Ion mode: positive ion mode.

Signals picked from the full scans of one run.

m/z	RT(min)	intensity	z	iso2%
702.643	0.80	8.7e1	-	-
1142.500	0.80	5.8e1	-	-
171.019	0.82	3.6e2	-	-
222.030	0.82	1.9e2	-	-
196.873	0.82	9.2e1	-	-
105.111	0.82	8.5e1	-	-
184.074	0.83	1.5e2	-	-
305.138	0.83	8.9e1	-	-
104.104	0.84	4.2e2	-	-
134.047	0.84	5.9e1	-	-
258.110	0.85	1.0e2	-	-
148.059	0.85	4.7e2	-	-
130.049	0.85	3.5e2	1	-
102.054	0.85	9.5e1	-	-
147.076	0.86	2.9e2	-	-
185.036	0.86	7.3e1	-	-
215.020	0.87	9.5e1	-	-
203.054	0.88	1.7e2	-	-
219.029	0.88	1.5e2	-	-
455.114	0.90	4.6e2	-	-
439.143	0.90	1.5e2	-	-
457.114	0.90	7.5e1	-	-
138.056	0.90	2.3e2	-	-
381.081	0.90	1.8e2	-	-
263.016	0.92	3.9e2	1	-
116.069	0.92	3.6e2	-	-
247.044	0.92	2.3e2	-	-
161.094	0.92	6.6e1	-	-
293.065	0.93	2.7e2	-	-
365.102	0.94	1.1e3	-	-
383.078	0.94	6.0e2	1	-
366.110	0.94	2.2e2	-	-
527.159	0.94	1.7e2	-	-
545.129	0.94	8.3e1	-	-
666.176	0.94	6.2e1	-	-
696.217	0.94	6.2e1	-	-
367.107	0.94	6.0e1	-	-
543.132	0.95	6.6e2	-	-
325.113	0.95	4.4e2	-	-
276.121	0.95	3.5e2	-	-
335.064	0.95	3.0e2	-	-
723.195	0.95	2.8e2	-	-
127.039	0.95	2.3e2	-	-
343.124	0.95	2.3e2	-	-
738.150	0.95	2.3e2	1	15
707.218	0.95	2.2e2	1	-
145.051	0.95	1.6e2	-	-
1065.309	0.95	1.3e2	-	-
277.109	0.95	1.1e2	-	-
712.191	0.95	1.0e2	-	-
123.055	0.95	9.2e1	-	-
558.087	0.95	8.3e1	-	-
279.049	0.95	6.3e1	-	-
348.069	0.96	4.9e2	-	-
576.098	0.96	1.3e2	-	-
514.125	0.96	9.1e1	-	-
205.118	0.96	8.7e1	-	-
396.035	0.96	1.0e2	1	-
836.129	0.96	5.8e1	-	-
275.992	0.97	6.9e1	-	-
517.002	1.00	6.6e1	-	-
277.971	1.01	6.0e1	-	-
118.087	1.02	7.8e1	-	-
277.973	1.07	6.1e1	-	-
118.087	1.29	9.6e1	1	-
348.070	1.31	5.5e2	-	-
261.057	1.31	6.1e1	-	-
185.011	1.35	6.4e1	-	-
141.961	1.35	5.7e1	-	-
242.990	1.40	5.7e1	-	-
133.034	1.44	7.3e1	-	-
150.059	1.45	1.0e2	-	-
169.013	1.48	3.2e2	1	-
462.981	1.48	2.1e2	-	-
461.972	1.48	2.0e2	-	-
141.019	1.48	1.0e2	-	-
125.024	1.48	9.1e1	-	-
227.017	1.49	2.9e2	-	-
242.992	1.49	1.6e2	-	-
449.972	1.49	1.1e2	-	-
113.024	1.49	1.1e2	1	-
143.035	1.49	9.9e1	-	-
222.063	1.49	7.9e1	-	-
337.089	1.50	1.9e2	1	-
450.980	1.50	9.1e1	1	-
405.985	1.50	8.9e1	-	-
393.983	1.51	2.4e2	1	-
139.004	1.51	1.5e2	-	-
440.982	1.51	6.6e1	-	-
129.018	1.51	1.8e2	-	-
437.973	1.51	1.7e2	-	-
438.979	1.51	1.5e2	-	-
215.017	1.51	1.1e2	-	-
157.014	1.51	5.7e1	-	-
123.045	1.72	1.3e2	-	-
165.056	1.72	1.2e2	-	-
141.960	1.73	6.0e1	-	-
141.962	1.76	6.9e1	-	-
322.084	1.84	1.4e2	-	-
332.136	1.84	1.1e2	1	-
330.062	1.84	7.2e1	-	-
113.036	1.86	8.9e1	1	-
165.054	1.89	3.6e2	1	-
613.157	1.89	6.2e1	-	-
182.081	1.90	4.5e2	1	-
307.081	1.90	1.1e2	-	-
123.046	1.90	7.4e1	-	-
147.046	1.90	7.3e1	-	-
136.077	1.91	1.4e2	1	-
101.023	1.91	1.1e2	-	-
289.978	1.91	6.6e1	-	-
132.101	1.98	3.2e2	-	-
348.072	1.98	1.7e2	-	-
269.108	2.00	2.6e2	-	-
268.098	2.00	1.2e3	-	-
136.063	2.00	2.3e2	1	-
158.964	2.01	6.3e1	-	-
132.100	2.06	4.9e2	-	-
133.108	2.06	6.8e1	-	-
152.059	2.07	8.0e1	-	-
229.158	2.18	7.1e1	-	-
305.123	2.44	7.6e1	-	-
158.964	2.46	8.9e1	-	-
128.953	2.49	5.3e1	-	-
120.077	2.57	6.0e2	-	-
167.092	2.57	1.4e2	-	-
121.084	2.57	1.0e2	-	-
131.048	2.57	6.4e1	-	-
281.153	2.70	5.6e1	-	-
220.119	2.72	2.9e2	-	-
219.134	2.76	8.1e1	-	-
259.048	2.81	6.2e1	-	-
259.044	2.88	7.4e1	-	-
319.136	2.94	1.1e2	-	-
474.174	2.95	1.8e2	1	-
501.123	3.08	6.8e1	-	-
235.146	3.12	6.4e1	-	-
448.193	3.16	1.9e2	-	-
130.968	3.20	5.9e1	-	-
205.099	3.21	1.3e2	-	-
189.076	3.22	9.2e1	-	-
205.097	3.23	2.0e2	-	-
561.249	3.29	5.8e1	-	-
158.963	3.31	9.4e1	-	-
113.965	3.42	6.4e1	-	-
581.148	3.63	2.3e3	1	10
603.135	3.64	8.1e1	-	-
580.140	3.64	5.2e1	-	-
158.963	3.71	1.0e2	-	-
595.167	3.81	1.5e2	-	-
613.139	3.83	5.5e1	-	-
581.146	3.88	2.5e3	1	9
603.132	3.88	9.4e1	1	-
245.188	3.88	8.1e1	-	-
580.145	3.88	5.9e1	-	-
563.138	3.89	7.7e1	1	-
565.152	3.91	2.9e3	1	-
587.141	3.91	1.1e2	-	-
547.147	3.91	9.9e1	1	-
568.161	3.91	6.4e1	-	-
233.088	3.92	6.9e1	-	-
611.157	3.95	4.6e3	1	10
449.112	3.95	1.4e2	1	-
664.074	3.95	1.3e2	-	-
610.154	3.95	1.2e2	-	-
665.080	3.95	9.6e1	-	-
643.156	3.96	8.6e1	-	-
595.169	4.02	1.6e2	-	-
337.054	4.04	7.3e2	1	-
355.067	4.04	1.2e2	1	-
245.189	4.08	1.0e2	-	-
565.153	4.08	2.0e3	1	7
587.138	4.08	9.6e1	-	-
727.204	4.09	6.1e1	1	-
340.074	4.12	3.5e2	-	-
437.991	4.12	8.8e1	-	-
730.053	4.12	8.3e1	-	-
449.105	4.14	1.2e3	1	7
565.150	4.19	3.8e3	1	9
587.138	4.19	1.6e2	1	-
547.145	4.19	1.5e2	1	-
618.077	4.19	6.1e1	-	-
235.172	4.28	1.1e3	-	-
236.181	4.28	3.4e2	-	-
649.082	4.30	1.6e2	1	33
596.170	4.31	3.0e3	1	8
433.112	4.31	3.1e2	1	-
617.148	4.31	2.5e2	-	-
648.079	4.31	2.2e2	-	-
1242.246	4.32	1.2e2	1	-
480.223	4.35	3.9e2	1	-
338.086	4.36	6.7e1	-	-
779.174	4.41	9.1e1	1	-
395.094	4.41	5.4e1	-	-
757.197	4.41	2.9e3	1	12
565.157	4.42	1.2e2	1	-
790.219	4.43	6.2e1	-	-
625.165	4.44	6.6e3	-	-
626.180	4.44	2.5e3	1	-
787.209	4.44	1.5e3	1	13
